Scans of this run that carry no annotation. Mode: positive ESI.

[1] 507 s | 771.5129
733.510 (21) 449.262 (94) 437.201 (39) 400.297 (21) 399.287 (41) 398.276 (178) 397.273 (999) 357.282 (60) 357.240 (26) 299.080 (28)

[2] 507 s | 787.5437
785.469 (999) 752.518 (24) 727.465 (34) 450.265 (91) 449.259 (371) 449.180 (20) 431.246 (62) 431.141 (25) 413.247 (48) 397.270 (23) 184.075 (27)

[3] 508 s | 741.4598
684.433 (724) 683.447 (759) 449.247 (634) 431.253 (614) 431.198 (390) 415.240 (879) 413.260 (435) 412.235 (395) 411.245 (999) 404.202 (385) 403.291 (560) 395.220 (479) 367.167 (410) 337.206 (455) 335.262 (879) 229.069 (385) 211.135 (540) 184.078 (435)

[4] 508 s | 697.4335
640.421 (56) 639.418 (118) 524.517 (97) 504.387 (45) 449.270 (43) 398.193 (41) 378.243 (47) 374.189 (45) 369.244 (40) 367.157 (43) 362.281 (118) 361.274 (999) 357.233 (48) 339.222 (61) 155.069 (45) 138.049 (40) 107.086 (42)

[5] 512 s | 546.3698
507.365 (22) 506.362 (24) 489.290 (37) 488.290 (260) 487.283 (999) 477.230 (24) 342.313 (68) 341.305 (176) 240.103 (29) 184.073 (42) 147.988 (27) 146.983 (202) 124.998 (22) 105.110 (39) 104.107 (318) 95.084 (22) 86.099 (36)

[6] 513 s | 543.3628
508.368 (34) 507.294 (28) 506.362 (141) 506.287 (27) 495.247 (33) 488.284 (86) 487.288 (999) 477.230 (40) 342.316 (53) 341.310 (280) 334.968 (56) 247.186 (28) 240.101 (32) 216.978 (51) 211.146 (31) 184.074 (108) 181.027 (38) 146.983 (156) 105.065 (27) 104.107 (574) 95.088 (28) 86.099 (77)

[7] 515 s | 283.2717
191.179 (144) 177.163 (194) 163.153 (175) 153.128 (114) 150.140 (182) 149.132 (476) 139.111 (232) 135.118 (561) 125.095 (117) 121.102 (681) 111.117 (113) 111.081 (333) 109.101 (290) 108.090 (114) 107.085 (999) 97.101 (300) 97.065 (332) 95.085 (380) 93.070 (619) 91.055 (260) 81.070 (119) 79.052 (112)

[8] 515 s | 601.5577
284.270 (139) 283.267 (652) 266.259 (196) 265.256 (999) 248.248 (146) 247.245 (738) 213.188 (95) 209.193 (112) 199.172 (85) 195.177 (146) 191.182 (125) 185.156 (92) 181.160 (158) 177.165 (158) 167.145 (165) 163.149 (179) 153.129 (171) 149.134 (185) 139.113 (144) 135.117 (156) 125.097 (75) 121.101 (77)

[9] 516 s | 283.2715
247.245 (155) 191.180 (154) 177.165 (146) 163.149 (260) 153.128 (182) 149.134 (474) 139.112 (226) 136.121 (119) 135.118 (838) 125.097 (161) 123.117 (108) 121.102 (883) 111.116 (113) 111.081 (293) 109.101 (547) 107.086 (999) 97.101 (335) 97.065 (461) 95.085 (712) 93.070 (902) 91.054 (302) 81.069 (111)

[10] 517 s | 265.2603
247.240 (362) 205.196 (127) 191.182 (222) 163.148 (233) 149.135 (581) 136.119 (136) 135.117 (993) 125.099 (190) 123.117 (170) 121.101 (614) 111.079 (151) 109.101 (794) 108.088 (224) 107.086 (999) 105.069 (130) 97.100 (193) 97.065 (459) 95.086 (858) 94.074 (151) 93.069 (469) 91.056 (370) 81.070 (360)

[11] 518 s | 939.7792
641.500 (73) 640.497 (356) 639.494 (999) 376.249 (36) 375.246 (193) 358.239 (83) 357.235 (423) 339.224 (110)

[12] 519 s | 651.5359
355.199 (30) 353.262 (31) 352.259 (234) 351.255 (999) 336.183 (21) 323.258 (129)

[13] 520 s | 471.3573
471.351 (999) 358.234 (52) 357.225 (87) 321.279 (415) 321.224 (71) 205.993 (64) 203.107 (63) 196.057 (74) 165.097 (111) 145.100 (66) 133.967 (62) 123.116 (91) 105.068 (76)

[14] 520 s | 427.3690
427.372 (21) 375.247 (36) 358.245 (46) 357.235 (85) 340.226 (30) 339.224 (258) 321.214 (44) 206.125 (49) 205.123 (162) 190.104 (33) 179.107 (27) 177.127 (22) 166.093 (41) 165.093 (999) 163.078 (58) 161.133 (35) 151.076 (23) 149.133 (30) 149.097 (33) 137.097 (57) 109.103 (30) 95.085 (23)

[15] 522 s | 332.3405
289.167 (59) 257.232 (52) 241.273 (213) 240.271 (999) 163.079 (53) 135.080 (55) 119.087 (170) 92.051 (78) 91.054 (356) 88.074 (74)

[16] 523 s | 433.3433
291.223 (41) 290.223 (209) 289.219 (842) 272.213 (53) 271.209 (203) 254.204 (56) 253.200 (323) 215.183 (40) 213.166 (46) 201.168 (40) 199.151 (43) 179.108 (79) 177.093 (50) 169.028 (47) 163.112 (37) 162.136 (121) 161.134 (999) 149.134 (90) 147.115 (82) 135.119 (54) 119.083 (37) 105.071 (38)

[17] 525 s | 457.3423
455.331 (514) 455.290 (210) 339.214 (163) 335.197 (167) 321.282 (999) 295.196 (273) 271.208 (322) 209.076 (175) 173.130 (192) 165.092 (418) 161.134 (291) 149.061 (226) 140.054 (220) 137.058 (192)

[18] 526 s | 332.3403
295.192 (43) 241.276 (195) 240.273 (999) 218.868 (53) 177.124 (43) 149.016 (46) 119.083 (76) 91.054 (622)

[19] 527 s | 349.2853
331.261 (80) 307.222 (61) 294.218 (356) 293.215 (768) 275.196 (58) 263.197 (57) 179.143 (271) 161.134 (69) 159.118 (186) 151.112 (134) 149.095 (55) 137.097 (67) 136.087 (71) 135.081 (195) 133.100 (150) 124.083 (92) 123.081 (999) 121.099 (61) 119.087 (57) 109.066 (297) 107.085 (99) 105.071 (63)

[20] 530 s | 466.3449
464.311 (43) 463.297 (46) 448.323 (52) 392.295 (55) 392.254 (25) 373.227 (48) 313.332 (42) 312.329 (245) 295.322 (253) 294.317 (999) 294.259 (25) 291.077 (46) 245.071 (25) 216.102 (27) 189.128 (42) 165.090 (106) 155.015 (42) 84.080 (26)

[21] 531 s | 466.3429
448.322 (20) 393.299 (24) 392.293 (47) 313.332 (61) 312.328 (187) 296.326 (27) 295.323 (270) 294.318 (999) 166.095 (21) 165.092 (46) 155.010 (59)

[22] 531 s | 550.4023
550.396 (128) 548.060 (35) 449.113 (21) 258.111 (31) 185.077 (85) 184.075 (999) 125.001 (59) 104.106 (174)

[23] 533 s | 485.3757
483.366 (85) 483.247 (61) 445.274 (112) 390.267 (61) 322.285 (327) 321.280 (999) 213.084 (73) 197.102 (66) 187.068 (61) 176.990 (73) 165.092 (73) 109.103 (63) 97.043 (65) 95.086 (62)

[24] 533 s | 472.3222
470.340 (23) 469.334 (23) 412.288 (24) 373.253 (28) 372.257 (125) 354.248 (40) 316.301 (32) 238.076 (48) 220.063 (81) 197.069 (58) 196.062 (999) 184.071 (25) 181.083 (21) 179.053 (77) 178.052 (618) 165.089 (47) 160.041 (70) 153.042 (23) 149.099 (21) 135.122 (29) 134.060 (62) 132.045 (87)

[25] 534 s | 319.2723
171.117 (83) 165.091 (243) 161.134 (40) 147.119 (66) 145.100 (138) 143.087 (66) 139.077 (43) 135.116 (42) 133.101 (40) 131.086 (125) 129.068 (42) 121.100 (68) 117.072 (63) 114.063 (122) 113.060 (999) 109.101 (71) 107.085 (81) 105.069 (167) 96.052 (49) 95.049 (445) 93.073 (49) 91.053 (42)

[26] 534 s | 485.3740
322.287 (379) 321.279 (999) 267.129 (70) 225.095 (59) 186.064 (132) 165.094 (69) 160.078 (87) 124.042 (57) 110.955 (55)

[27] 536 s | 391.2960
373.283 (26) 193.119 (32) 192.112 (71) 191.109 (395) 189.096 (37) 178.093 (51) 177.092 (772) 175.117 (30) 166.096 (57) 165.092 (442) 164.086 (43) 163.111 (41) 163.078 (158) 161.098 (26) 151.072 (51) 149.096 (57) 147.115 (25) 138.064 (123) 137.102 (55) 137.060 (999) 121.062 (25) 109.063 (32)

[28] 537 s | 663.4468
622.032 (999) 606.434 (442) 605.431 (468) 494.482 (365) 333.209 (256) 165.088 (285)

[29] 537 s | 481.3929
479.313 (41) 447.197 (38) 445.208 (44) 350.308 (67) 328.173 (51) 321.273 (92) 263.062 (45) 220.180 (49) 204.116 (90) 203.120 (193) 188.068 (45) 186.090 (88) 174.092 (107) 166.089 (52) 165.094 (120) 165.074 (39) 156.076 (62) 145.084 (164) 145.060 (46) 144.082 (999) 133.106 (45) 90.042 (41)

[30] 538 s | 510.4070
510.400 (280) 490.213 (32) 447.252 (49) 330.199 (38) 329.207 (51) 307.159 (39) 277.154 (34) 239.180 (33) 185.078 (109) 184.075 (999) 155.010 (56) 143.016 (46) 125.000 (125) 105.109 (41) 104.108 (724) 95.084 (43) 93.076 (32) 86.098 (64)

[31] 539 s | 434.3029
416.291 (169) 276.162 (138) 263.241 (62) 245.237 (110) 199.112 (72) 190.969 (74) 169.158 (92) 164.071 (62) 161.136 (70) 157.069 (56) 154.048 (575) 152.073 (98) 141.125 (251) 137.043 (86) 136.041 (999) 123.117 (96) 121.099 (60) 109.101 (159) 108.042 (55) 107.085 (124) 95.082 (58) 95.037 (74)

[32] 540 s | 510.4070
508.376 (106) 492.373 (32) 416.160 (23) 333.213 (31) 309.933 (23) 251.093 (27) 241.161 (25) 240.102 (77) 185.079 (73) 184.074 (999) 181.029 (77) 165.090 (58) 143.065 (25) 133.084 (22) 124.999 (95) 105.110 (30) 104.107 (586) 98.981 (22) 87.088 (26) 86.095 (41)

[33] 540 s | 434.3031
416.281 (70) 398.270 (41) 276.161 (46) 253.253 (102) 245.228 (68) 175.149 (41) 161.132 (40) 155.053 (61) 154.051 (517) 147.117 (43) 141.129 (227) 137.042 (94) 136.040 (999) 135.117 (43) 133.103 (84) 123.116 (89) 121.100 (49) 119.085 (41) 109.100 (106) 108.043 (39) 107.083 (46) 95.084 (49)

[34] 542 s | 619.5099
558.022 (31) 540.011 (97) 477.992 (36) 323.249 (24) 322.246 (194) 321.242 (999)

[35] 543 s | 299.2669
253.255 (160) 245.229 (151) 235.243 (165) 183.176 (197) 161.131 (141) 151.150 (112) 147.119 (273) 141.128 (502) 137.133 (118) 135.119 (140) 133.100 (327) 124.120 (141) 123.117 (789) 121.102 (246) 119.086 (329) 109.102 (693) 107.086 (608) 105.069 (432) 95.086 (999) 91.053 (173) 81.069 (373) 77.039 (110)

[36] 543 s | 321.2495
231.096 (380) 229.189 (438) 219.123 (552) 219.050 (348) 217.068 (438) 216.099 (362) 203.181 (362) 188.994 (357) 177.041 (334) 171.035 (393) 159.117 (421) 133.100 (606) 121.105 (687) 117.068 (647) 113.056 (999) 109.099 (452) 105.070 (375) 96.089 (375) 95.085 (606) 95.051 (561) 85.101 (506) 83.082 (434)

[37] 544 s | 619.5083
540.011 (30) 322.246 (200) 321.242 (999)

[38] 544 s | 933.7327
637.465 (80) 636.462 (365) 635.459 (999) 374.233 (31) 373.229 (174) 356.222 (52) 355.218 (304) 337.208 (50)

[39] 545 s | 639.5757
373.228 (71) 355.218 (107) 343.224 (282) 323.297 (144) 305.286 (64) 300.265 (210) 299.260 (999) 287.275 (92) 281.249 (235) 263.238 (213) 253.254 (310) 245.228 (199) 175.150 (75) 163.149 (66) 149.132 (66) 141.128 (319) 135.117 (112) 133.099 (69) 123.117 (103) 121.101 (94) 109.101 (103) 95.085 (108)

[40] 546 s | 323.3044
321.247 (250) 305.279 (136) 287.277 (181) 205.198 (135) 189.166 (146) 177.165 (115) 175.148 (118) 149.137 (214) 147.117 (310) 135.115 (783) 133.102 (511) 123.115 (233) 121.101 (865) 119.086 (360) 109.101 (678) 107.086 (699) 105.070 (673) 95.085 (999) 93.070 (425) 91.055 (436) 81.069 (306) 79.053 (235)

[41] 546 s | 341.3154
323.296 (85) 191.179 (96) 189.164 (112) 175.149 (241) 163.149 (84) 161.132 (300) 149.132 (281) 147.117 (375) 137.132 (87) 135.117 (573) 133.100 (378) 123.117 (169) 121.101 (838) 119.085 (397) 109.101 (688) 107.085 (786) 105.069 (600) 95.085 (999) 93.069 (706) 91.054 (425) 81.069 (254) 79.054 (92)

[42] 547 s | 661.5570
364.293 (33) 363.290 (143) 322.246 (184) 321.242 (999)

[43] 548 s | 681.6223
622.033 (193) 324.300 (179) 323.297 (999) 305.286 (442) 287.275 (620) 205.195 (256) 191.180 (211) 189.165 (157) 175.147 (334) 161.132 (302) 151.151 (142) 149.132 (298) 147.117 (264) 137.132 (125) 135.116 (574) 133.101 (244) 123.117 (197) 121.101 (638) 109.101 (387) 107.085 (210) 105.072 (140) 95.085 (315)

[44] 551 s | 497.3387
357.015 (34) 305.849 (31) 229.053 (122) 194.931 (41) 184.073 (57) 179.072 (40) 173.016 (84) 165.093 (35) 155.011 (999) 137.002 (50) 123.043 (31) 108.092 (35) 98.984 (570) 95.087 (64) 81.071 (56)

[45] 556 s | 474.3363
197.062 (79) 196.061 (999) 179.054 (28) 178.051 (540) 160.039 (199) 153.040 (59) 134.059 (68) 132.045 (32)

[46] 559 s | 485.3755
483.361 (114) 482.319 (35) 323.283 (46) 322.282 (185) 321.277 (999) 321.211 (34) 316.305 (33) 299.265 (47) 267.116 (45) 229.079 (35) 186.067 (38) 165.090 (57)

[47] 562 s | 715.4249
553.354 (109) 492.267 (240) 491.264 (999) 469.275 (165) 466.215 (120) 465.209 (214) 441.207 (142) 393.966 (101) 333.245 (97) 308.227 (88) 247.131 (174) 145.054 (90) 121.100 (99)

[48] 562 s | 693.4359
691.410 (186) 514.363 (320) 513.358 (695) 413.173 (70) 308.231 (217) 307.229 (999) 281.177 (495) 233.190 (65) 225.149 (99) 215.184 (91) 207.138 (329) 205.020 (54) 189.167 (51) 189.129 (122) 171.114 (198) 159.120 (59) 147.115 (261) 146.102 (60) 145.102 (120) 121.102 (134) 107.086 (94) 91.053 (77)

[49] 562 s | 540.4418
366.367 (40) 341.325 (196) 340.322 (999) 339.216 (40) 311.296 (56) 300.067 (43) 284.273 (154) 283.264 (535) 257.276 (45) 256.267 (50) 223.063 (58) 184.073 (165) 159.101 (42) 123.113 (87) 102.091 (109) 93.067 (39)

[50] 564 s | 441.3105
357.180 (396) 351.218 (400) 335.192 (563) 315.204 (471) 313.282 (573) 247.180 (390) 205.121 (532) 165.095 (690) 149.094 (446) 134.993 (999) 119.063 (416) 105.070 (527) 98.973 (760)

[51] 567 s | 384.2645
311.163 (29) 283.173 (29) 199.074 (31) 189.091 (31) 187.073 (79) 175.080 (62) 173.060 (86) 171.078 (45) 161.060 (57) 157.068 (38) 149.061 (37) 145.065 (48) 137.060 (27) 136.046 (116) 135.112 (38) 135.043 (999) 133.065 (24) 131.048 (312) 123.042 (35) 117.069 (28) 104.058 (25) 103.055 (55)

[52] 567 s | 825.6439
473.348 (49) 472.350 (259) 471.345 (999) 470.336 (81) 469.333 (30) 377.316 (22) 377.260 (50) 376.321 (135)

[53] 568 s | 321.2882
161.134 (186) 159.119 (114) 147.115 (142) 145.101 (201) 135.116 (188) 133.100 (336) 131.085 (262) 123.115 (145) 121.101 (363) 119.085 (471) 117.070 (167) 113.057 (249) 109.100 (515) 107.084 (516) 105.070 (539) 95.084 (999) 95.047 (220) 93.069 (461) 91.053 (527) 87.044 (109) 81.067 (140) 79.054 (113)

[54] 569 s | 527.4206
379.236 (32) 378.239 (105) 377.236 (400) 359.267 (98) 358.764 (173) 358.265 (334) 336.227 (42) 335.228 (73) 321.278 (75) 207.132 (40) 199.129 (30) 198.128 (867) 189.122 (999) 177.131 (31) 149.132 (55) 135.116 (35) 134.995 (105) 116.985 (104) 109.100 (57) 107.083 (33) 98.975 (248) 95.083 (34)

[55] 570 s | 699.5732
377.236 (25) 363.280 (28) 362.275 (221) 361.272 (999) 359.266 (37) 358.766 (99) 358.264 (184) 198.127 (83) 189.122 (45)

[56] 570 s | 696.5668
377.238 (54) 362.275 (87) 361.271 (999) 359.265 (71) 358.765 (235) 358.263 (523) 198.127 (175) 189.122 (124)

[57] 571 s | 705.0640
703.398 (65) 396.213 (53) 395.213 (103) 393.206 (61) 377.237 (340) 368.288 (203) 367.281 (999) 365.138 (78) 363.280 (156) 362.275 (248) 361.273 (234) 359.266 (54) 358.763 (228) 358.265 (360) 321.280 (117) 283.090 (51) 261.250 (65) 210.136 (55) 198.128 (353) 189.125 (118) 184.076 (99) 95.085 (114)

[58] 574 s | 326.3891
203.182 (148) 187.223 (249) 186.223 (999) 184.197 (178) 93.071 (182)

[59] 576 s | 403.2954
393.968 (69) 373.184 (93) 331.953 (63) 295.903 (49) 249.975 (47) 247.928 (58) 245.930 (54) 228.137 (103) 205.123 (70) 191.107 (181) 189.095 (52) 188.103 (87) 187.102 (46) 177.091 (158) 152.082 (65) 151.074 (999) 150.069 (50) 148.963 (67) 133.972 (135) 118.963 (72) 117.959 (174) 115.961 (97)

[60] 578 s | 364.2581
362.295 (55) 346.230 (137) 339.227 (71) 337.201 (68) 329.200 (55) 321.202 (58) 320.262 (69) 248.121 (71) 211.201 (95) 187.144 (63) 173.130 (59) 155.051 (60) 154.050 (60) 147.104 (80) 145.099 (65) 138.056 (62) 136.038 (999) 123.117 (90) 109.047 (55) 108.041 (196)

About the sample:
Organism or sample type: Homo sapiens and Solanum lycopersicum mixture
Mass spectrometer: maXis
Extract: 70/30 methanol/water, SPE Oasis HLB
Material: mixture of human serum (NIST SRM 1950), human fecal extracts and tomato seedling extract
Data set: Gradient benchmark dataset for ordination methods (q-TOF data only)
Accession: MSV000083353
